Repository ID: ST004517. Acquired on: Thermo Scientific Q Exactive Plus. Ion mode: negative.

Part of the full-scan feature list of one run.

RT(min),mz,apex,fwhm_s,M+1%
13.68,639.2759,1.6e5,6,27
13.68,495.3092,9.7e4,30,-
13.68,469.2263,1.6e5,5,29
13.68,934.2390,1.5e5,4,34
13.68,269.2122,1.3e5,3,18
13.69,917.2476,3.6e5,4,31
13.69,471.3476,3.0e5,3,34
13.69,517.3533,2.3e5,3,34
13.69,539.3356,2.3e5,3,30
13.69,956.2427,2.0e5,4,34
13.70,554.3459,9.9e4,4,21
13.71,505.3016,2.2e5,2,20
13.71,981.2453,2.1e5,5,35
13.71,469.3318,1.3e5,3,30
13.71,1020.2578,1.3e5,3,32
13.72,553.3170,4.1e5,3,35
13.72,601.3376,9.8e4,2,36
13.73,645.3252,2.1e5,6,-
13.73,495.2789,1.2e5,7,34
13.74,165.0408,2.7e5,3,-
13.75,269.2123,1.2e5,3,-
13.75,399.2539,1.1e5,4,27
13.76,1045.2603,1.8e5,4,33
13.76,287.9714,1.7e5,25,10
13.76,257.2124,1.6e5,4,16
13.76,521.2756,1.6e5,2,-
13.76,173.9784,1.4e5,26,-
13.76,891.2534,9.3e4,2,-
13.76,316.9475,9.3e4,25,-
13.77,551.3048,1.6e5,8,35
13.77,1109.2542,1.3e5,3,35
13.77,212.9372,1.3e5,42,-
13.77,283.2279,1.3e5,2,-
13.77,326.9822,1.1e5,25,9
13.77,355.9585,9.3e4,23,-
13.77,324.2180,9.3e4,2,16
13.77,538.1785,9.0e4,3,43
13.77,151.9965,2.5e5,35,-
13.77,152.9781,1.9e5,25,-
13.77,248.9605,1.8e5,34,6
